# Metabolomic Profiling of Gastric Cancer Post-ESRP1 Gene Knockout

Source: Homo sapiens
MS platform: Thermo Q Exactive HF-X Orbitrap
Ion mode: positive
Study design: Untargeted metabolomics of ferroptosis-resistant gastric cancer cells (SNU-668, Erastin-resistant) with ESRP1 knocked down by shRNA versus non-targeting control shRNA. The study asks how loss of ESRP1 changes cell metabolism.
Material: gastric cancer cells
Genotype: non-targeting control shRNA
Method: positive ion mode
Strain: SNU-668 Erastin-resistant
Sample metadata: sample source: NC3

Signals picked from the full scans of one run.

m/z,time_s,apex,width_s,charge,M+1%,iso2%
176.0655,71,3.1e6,7,-,-,-
132.1057,71,5.0e6,7,-,-,-
170.0575,71,1.1e6,8,-,-,-
132.1308,72,4.3e6,4,-,-,-
192.0393,72,1.5e6,7,-,-,-
218.0869,72,9.3e5,7,-,-,-
132.0972,72,4.0e6,3,-,-,-
132.1144,73,1.7e6,8,-,-,-
112.8959,73,1.4e6,14,-,-,-
80.9483,73,1.1e6,15,-,-,-
135.0028,73,1.0e6,13,-,-,-
96.9221,74,1.4e6,14,-,-,-
102.1280,74,2.6e6,12,1,10,-
86.1004,74,9.5e5,10,-,-,-
82.0656,76,1.0e7,17,-,-,-
88.0760,76,5.7e6,16,-,-,-
194.1173,76,1.6e6,8,-,-,-
104.1072,76,1.1e7,25,-,-,-
102.1280,76,2.7e6,8,-,-,-
119.0855,78,2.9e6,26,-,-,-
216.6170,80,1.8e6,4,2,27,-
273.1732,80,8.4e5,4,-,-,-
162.0581,80,1.1e7,2,1,6,-
189.1231,80,1.1e7,3,1,8,-
152.0565,80,8.9e6,2,1,5,-
348.0694,80,8.9e6,2,1,12,-
218.1383,80,8.7e6,2,1,12,9
114.0735,80,6.5e6,2,-,-,-
559.1499,80,4.5e6,2,1,22,-
284.0982,80,4.2e6,2,1,12,-
265.0846,80,3.0e6,3,-,-,-
138.0427,80,3.0e6,3,-,-,-
73.0653,80,3.0e6,13,-,-,-
361.1709,80,2.8e6,3,-,-,-
537.1677,80,2.5e6,2,-,-,-
575.1236,80,2.5e6,2,1,25,-
364.0643,80,2.5e6,3,-,-,-
268.1034,80,2.5e6,3,-,-,-
72.0813,80,2.5e6,63,-,-,-
203.1387,80,2.2e6,3,-,-,-
270.1442,80,1.9e6,3,-,-,-
215.1387,80,1.8e6,3,-,-,-
127.0502,80,1.8e6,5,-,-,-
173.0781,80,1.7e6,3,-,-,-
316.1858,80,1.7e6,2,-,-,-
327.1654,80,1.6e6,2,-,-,-
136.0617,80,1.5e6,3,-,-,-
291.6216,80,1.3e6,2,-,-,-
239.1022,80,1.3e6,3,-,-,-
119.0353,80,1.2e6,2,-,-,-
110.0351,80,1.2e6,3,-,-,-
223.6337,80,1.2e6,2,-,-,-
261.1440,80,1.1e6,2,-,-,-
262.1644,80,1.1e6,2,-,-,-
226.1544,80,1.1e6,3,-,-,-
370.0513,80,1.1e6,3,-,-,-
304.1497,80,1.0e6,4,-,-,-
276.1549,80,9.4e5,3,-,-,-
241.1540,80,9.3e5,5,-,-,-
214.6340,80,9.2e5,6,-,-,-
184.6179,80,8.4e5,3,-,-,-
86.0604,80,8.2e5,92,-,-,-
314.1703,80,8.1e5,3,-,-,-
333.1760,80,8.0e5,3,-,-,-
112.0507,80,8.0e5,3,-,-,-
318.1650,80,7.9e5,4,-,-,-
410.1660,80,7.9e5,3,-,-,-
375.1866,81,1.3e6,5,-,-,-
334.1600,81,1.0e6,3,-,-,-
286.1867,81,9.2e5,3,-,-,-
384.1867,81,8.0e5,6,-,-,-
313.0511,81,7.8e5,5,-,-,-
310.1753,81,5.6e6,7,1,18,-
427.1075,81,8.4e5,7,-,-,-
322.0541,81,8.3e5,7,-,-,-
98.9844,82,1.0e7,15,-,-,-
231.6311,82,1.8e6,4,-,-,-
128.0192,82,9.3e6,15,-,-,-
119.0856,82,3.2e6,4,-,-,-
102.0916,83,5.7e6,29,-,-,-
88.0761,83,5.7e6,6,-,-,-
132.0767,83,4.1e6,15,-,-,-
464.0803,83,2.5e6,5,1,22,-
114.0735,84,6.2e6,4,-,-,-
254.1606,84,3.6e6,7,1,14,-
113.0598,84,8.1e5,20,-,-,-
125.1122,85,1.3e7,6,-,-,-
88.0761,85,5.9e6,2,-,-,-
88.0761,86,6.6e6,6,-,-,-
164.0738,86,2.4e6,4,-,-,-
137.0594,86,1.9e6,8,-,-,-
82.0656,87,9.8e6,5,-,-,-
81.0703,87,2.4e6,30,-,-,-
401.2133,87,1.0e6,7,-,-,-
114.0735,88,7.2e6,7,-,-,-
217.1541,88,1.0e6,4,-,-,-
166.0830,88,9.3e5,4,-,-,-
85.1016,89,1.4e6,51,-,-,-
128.0192,90,1.1e7,5,-,-,-
103.1120,91,9.6e6,26,-,-,-
107.0795,91,1.9e6,6,-,-,-
251.6648,91,1.3e6,7,-,-,-
121.0842,92,4.3e6,7,-,-,-
307.0641,92,1.3e6,8,-,-,-
82.0656,92,9.5e6,4,-,-,-
91.0577,92,7.8e6,31,-,-,-
90.0553,92,3.8e6,35,-,-,-
88.0761,93,6.7e6,7,-,-,-
285.0823,93,1.4e6,8,-,-,-
149.0476,93,9.1e5,12,-,-,-
127.1117,93,1.6e6,69,-,-,-
128.0192,94,1.2e7,4,-,-,-
103.0547,94,8.0e6,2,-,-,-
134.0447,94,2.0e6,21,-,-,-
153.0405,94,3.3e6,8,-,-,-
112.0806,94,1.8e6,3,-,-,-
82.0656,95,1.0e7,4,-,-,-
114.0735,95,7.2e6,3,-,-,-
106.0733,95,5.9e6,3,-,-,-
83.0860,95,3.6e6,15,-,-,-
135.0740,95,1.7e6,3,-,-,-
103.0545,95,1.3e7,2,-,-,-
183.0802,95,4.5e6,278,-,-,-
271.0741,95,3.1e6,11,-,-,-
297.1074,95,2.0e6,7,-,-,-
323.0381,95,1.5e6,8,-,-,-
296.1233,95,8.2e5,8,-,-,-
105.0670,96,1.7e6,3,-,-,-
307.1554,96,1.1e6,7,-,-,-
95.0795,96,1.2e6,2,-,-,-
82.0656,97,1.0e7,3,-,-,-
108.0829,97,1.3e6,8,-,-,-
98.0682,97,2.5e6,5,-,-,-
97.0620,97,2.3e6,5,-,-,-
79.0758,97,2.3e6,21,-,-,-
126.1181,97,1.0e6,7,-,-,-
96.0557,97,8.5e5,7,-,-,-
123.0995,97,8.1e5,4,-,-,-
172.1141,98,1.6e6,7,-,-,-
134.0679,98,1.3e6,7,-,-,-
112.0807,98,4.5e6,7,-,-,-
154.0909,98,2.7e6,6,-,-,-
111.0744,98,2.1e6,8,-,-,-
99.0745,98,1.1e6,6,-,-,-
170.1112,99,1.0e7,8,-,-,-
108.0858,99,4.1e6,7,-,-,-
105.0672,99,2.5e6,4,-,-,-
166.0484,99,2.4e6,5,-,-,-
137.0595,99,2.2e6,21,-,-,-
215.0812,99,1.6e6,7,-,-,-
123.0997,99,1.2e6,4,-,-,-
90.9481,99,9.2e5,52,-,-,-
95.0495,99,1.1e7,4,-,-,-
106.0733,99,1.1e7,7,-,-,-
114.0735,99,7.8e6,12,-,-,-
193.0993,99,6.8e6,8,1,13,-
83.0860,99,3.7e6,26,-,-,-
135.0741,99,3.3e6,7,-,-,-
139.1116,99,1.6e6,33,-,-,-
95.0797,99,1.5e6,5,-,-,-
94.0734,99,1.2e6,8,-,-,-
239.0921,99,1.1e6,6,-,-,-
77.0391,99,1.1e6,3,-,-,-
153.0846,99,1.1e6,9,-,-,-
104.1153,99,8.3e5,32,-,-,-
445.1189,99,1.1e6,53,-,-,-
165.0606,99,1.1e6,47,-,-,-
126.0962,99,7.8e5,5,-,-,-
209.0732,100,2.5e6,8,-,-,-
166.0967,100,2.4e6,9,-,-,-
166.0685,100,1.5e6,7,-,-,-
97.0079,100,1.1e6,4,-,-,-
136.0803,100,1.0e6,6,-,-,-
97.0953,100,8.6e5,8,-,-,-
166.0776,100,5.0e6,4,-,-,-
302.1240,100,2.0e6,10,-,-,-
91.0546,101,1.0e7,11,-,-,-
149.0595,101,7.0e6,10,1,16,-
167.0829,101,3.0e6,5,-,-,-
118.0652,101,3.0e6,8,-,-,-
79.0546,101,2.4e6,8,-,-,-
171.1569,101,2.3e6,6,-,-,-
98.0683,101,2.1e6,5,-,-,-
149.0476,101,1.2e6,10,-,-,-
107.0493,101,8.9e6,6,1,9,-
93.0702,101,3.9e6,7,-,-,-
102.0466,101,2.5e6,9,-,-,-
77.0392,101,1.5e6,4,-,-,-
145.0170,101,8.3e5,39,-,-,-
101.0964,101,8.3e5,44,-,-,-
188.0679,102,1.3e7,9,-,-,-
131.0491,102,1.0e7,6,-,-,-
135.0803,102,1.0e6,108,-,-,-
116.0707,102,8.9e6,3,-,-,-
204.0418,102,4.1e6,8,1,15,-
234.0607,102,2.6e6,8,-,-,-
210.0498,102,2.4e6,8,-,-,-
163.1115,102,2.2e6,17,-,-,-
119.0730,102,2.1e6,9,-,-,-
121.0778,102,2.0e6,8,-,-,-
105.0701,102,1.8e6,9,-,-,-
226.0235,102,1.6e6,7,-,-,-
214.0584,102,1.3e6,13,-,-,-
107.0795,103,7.1e6,3,-,-,-
84.9601,103,1.5e6,58,-,-,-
355.0690,103,9.9e5,72,-,-,-
92.0578,103,8.5e5,8,-,-,-
91.0577,103,7.3e6,6,-,-,-
120.0768,104,3.6e6,6,-,-,-
167.0829,104,3.1e6,6,-,-,-
120.0705,104,1.0e6,7,-,-,-
121.0648,104,8.5e6,62,1,11,-
120.0887,104,1.1e6,9,-,-,-
153.1272,104,1.0e6,92,-,-,-
153.0326,104,9.7e5,26,-,-,-
84.0779,104,8.9e5,4,-,-,-
166.0991,105,1.5e6,10,-,-,-
189.0713,105,1.4e6,8,-,-,-
166.1015,105,1.3e6,4,-,-,-
120.0908,105,1.2e6,7,-,-,-
77.0392,105,1.2e6,5,-,-,-
132.0524,105,1.2e6,10,-,-,-
110.0089,105,6.9e6,28,-,-,-
120.0861,105,2.2e6,5,-,-,-
249.1843,105,2.0e6,305,-,-,-
89.0601,105,8.0e5,11,-,-,-
119.0856,106,3.8e6,23,1,13,-
79.0758,106,2.2e6,29,-,-,-
88.9906,106,9.2e5,48,-,-,-
73.0473,107,5.7e6,80,-,-,-
175.0014,107,7.2e6,28,-,-,-
102.9705,107,1.2e6,54,-,-,-
94.0655,107,1.2e6,95,-,-,-
95.0495,108,6.2e6,5,-,-,-
87.9939,108,8.6e5,34,-,-,-
103.1120,108,8.2e6,8,-,-,-
91.0577,109,7.8e6,35,1,5,-
110.0088,109,7.4e6,3,-,-,-
114.0735,109,7.1e6,6,-,-,-
82.5375,109,5.9e6,21,-,-,-
129.0396,109,1.5e6,53,-,-,-
166.0483,109,1.3e6,4,-,-,-
107.0010,109,1.7e6,33,-,-,-
101.0600,109,1.4e6,72,-,-,-
251.1636,110,1.1e6,83,-,-,-
88.0761,111,6.9e6,7,-,-,-
99.0807,111,1.2e6,79,-,-,-
161.0959,111,4.4e6,128,-,-,-
89.0713,112,8.2e5,55,-,-,-
189.0969,112,3.4e6,50,-,-,-
127.0389,112,1.7e6,95,-,-,-
148.0507,112,1.1e6,46,-,-,-
73.0653,113,3.7e6,30,-,-,-
106.0501,113,2.2e6,21,-,-,-
82.0656,113,1.0e7,9,-,-,-
105.0035,113,9.7e6,49,1,15,-
110.0089,113,7.3e6,4,-,-,-
136.0214,113,1.3e6,99,-,-,-
103.0545,114,8.3e6,2,-,-,-
86.9931,114,5.5e6,48,-,-,-
97.0651,114,2.0e6,193,-,-,-
147.0500,114,8.0e6,52,-,-,-
163.0751,114,2.5e6,108,-,-,-
109.1014,114,2.0e6,126,1,16,-
145.1221,114,1.2e6,81,-,-,-
111.1170,115,2.6e6,59,-,-,-
371.1003,115,1.3e6,59,1,34,24
215.1638,115,8.1e5,66,-,-,-
82.5375,115,6.3e6,2,-,-,-
102.0916,116,5.3e6,3,-,-,-
134.0446,116,1.9e6,2,-,-,-
82.5375,117,8.6e6,1,-,-,-
98.9845,117,8.3e6,21,-,-,-
114.0915,117,4.9e6,69,-,-,-
119.0856,117,3.8e6,33,-,-,-
145.0494,117,2.8e6,106,-,-,-
82.0656,117,1.0e7,6,-,-,-
110.0089,117,8.7e6,5,-,-,-
88.0761,117,7.0e6,6,-,-,-
146.0296,117,1.5e6,19,-,-,-
179.9904,117,1.3e6,33,-,-,-
94.0454,118,2.2e6,13,-,-,-
83.0378,118,1.1e6,8,-,-,-
110.0091,118,6.8e6,3,-,-,-
82.5376,118,6.7e6,2,-,-,-
102.0916,118,5.6e6,2,-,-,-
123.0139,118,1.1e6,27,-,-,-
221.1532,118,9.9e5,72,-,-,-
88.0761,119,6.9e6,3,-,-,-
199.1689,119,2.3e6,309,-,-,-
136.0756,119,9.5e5,15,-,-,-
132.0767,120,1.7e6,4,-,-,-
184.9694,120,1.6e6,26,1,14,-
159.9689,120,1.2e6,66,-,-,-
84.0671,120,9.1e5,7,-,-,-
127.1117,121,1.6e6,94,-,-,-
129.1273,121,1.1e6,84,-,-,-
82.5375,121,9.2e6,4,-,-,-
362.1549,123,1.2e6,12,-,-,-
136.0755,123,7.9e5,3,-,-,-
82.5376,123,1.0e7,4,-,-,-
116.0707,123,8.0e6,21,-,-,-
83.0860,123,2.5e6,12,-,-,-
88.0761,124,6.8e6,5,1,6,-
102.0916,124,5.5e6,4,-,-,-
100.0246,124,4.1e6,21,-,-,-
82.0656,124,1.1e7,6,-,-,-
110.0089,125,8.8e6,6,-,-,-
200.0401,125,9.2e5,30,-,-,-
114.0915,126,5.1e6,6,-,-,-
82.0142,126,2.8e6,21,-,-,-
159.0136,126,2.4e6,26,-,-,-
111.1170,126,2.2e6,160,-,-,-
177.0241,126,2.2e6,28,-,-,-
137.0595,126,2.2e6,25,-,-,-
146.0297,126,1.6e6,39,-,-,-
83.0379,126,1.5e6,4,-,-,-
149.0476,126,1.3e6,25,-,-,-
222.1120,126,2.4e6,49,-,-,-
102.0916,127,5.8e6,4,-,-,-
100.0246,127,4.9e6,3,-,-,-
94.0454,127,4.5e6,7,-,-,-
150.0265,127,1.1e6,59,-,-,-
82.0142,128,3.2e6,2,-,-,-
90.5262,129,2.7e6,25,-,-,-
163.0446,130,8.3e5,32,-,-,-
110.0089,130,1.0e7,6,-,-,-
141.9585,130,2.9e6,60,-,-,-
113.9638,130,1.7e6,66,-,-,-
86.0968,131,4.9e6,3,-,-,-
117.9906,131,8.8e5,52,-,-,-
136.0755,131,8.5e5,2,-,-,-
114.0735,131,9.2e6,31,-,-,-
90.5262,131,3.5e6,3,-,-,-
94.0454,132,7.8e6,4,-,-,-
114.0915,132,6.1e6,7,-,-,-
82.0142,132,4.3e6,4,-,-,-
112.0064,132,1.4e6,34,-,-,-
94.5456,132,1.3e6,3,-,-,-
110.0089,133,9.6e6,10,-,-,-
100.0246,133,6.9e6,7,-,-,-
419.1762,133,2.9e6,8,-,-,-
219.1335,133,1.5e6,7,-,-,-
142.0711,133,1.3e6,12,-,-,-
84.0950,133,1.1e6,2,-,-,-
182.1034,134,1.5e6,33,-,-,-
95.0495,134,1.3e6,5,-,-,-
83.5363,134,3.9e6,9,-,-,-
123.0404,134,3.8e6,8,-,-,-
82.0656,135,1.2e7,2,-,-,-
79.0184,135,1.4e6,32,-,-,-
94.0455,135,1.1e7,3,-,-,-
250.0929,135,2.2e6,7,-,-,-
105.0035,136,4.3e6,24,-,-,-
84.0784,136,1.0e6,17,-,-,-
102.0916,136,6.7e6,9,-,-,-
82.0656,137,1.2e7,4,-,-,-
82.0142,137,5.1e6,4,-,-,-
94.5458,137,1.7e6,6,-,-,-
194.1173,137,1.7e6,19,-,-,-
101.0254,137,1.2e6,30,-,-,-
136.0756,137,1.1e6,8,-,-,-
114.0915,137,6.8e6,4,-,-,-
212.1207,137,1.7e6,8,2,28,-
295.1282,138,8.8e5,6,-,-,-
82.0142,138,5.3e6,3,-,-,-
94.0454,139,1.5e7,3,-,-,-
88.0761,139,5.8e6,14,-,-,-
289.4941,139,8.3e5,6,3,48,-
83.5363,139,4.6e6,4,-,-,-
81.5210,139,1.5e6,34,-,-,-
100.0248,140,7.1e6,4,-,-,-
142.0711,140,1.6e6,7,-,-,-
82.0656,140,1.2e7,2,-,-,-
102.0916,140,7.3e6,7,-,-,-
441.2158,140,3.5e6,2,-,-,-
95.0442,140,2.4e6,10,-,-,-
440.9647,140,2.4e6,4,2,53,-
587.6180,140,1.8e6,4,3,90,-
83.5363,141,5.1e6,6,-,-,-
90.5262,141,4.0e6,174,-,-,-
73.5323,141,7.5e6,18,-,-,-
254.8164,142,2.1e6,4,3,33,-
381.7210,142,1.4e6,4,2,30,-
70.0131,142,1.0e6,52,-,-,-
118.0350,142,1.1e6,41,-,-,-
209.1261,142,1.0e6,7,-,-,-
346.5164,142,9.1e5,4,3,49,-
119.0856,143,2.6e6,22,-,-,-
544.9195,143,1.1e6,3,-,-,-
123.0404,144,6.0e6,9,-,-,-
74.5311,144,1.4e6,30,-,-,-
84.0783,144,1.2e6,12,-,-,-
351.5113,144,8.8e5,2,3,63,-
100.0246,144,9.1e6,8,-,-,-
473.9883,144,1.6e6,2,2,49,-
102.0222,144,1.3e6,39,-,-,-
474.2388,145,1.5e6,2,-,-,-
208.6466,145,1.1e6,6,-,-,-
278.8393,145,1.0e6,5,3,40,-
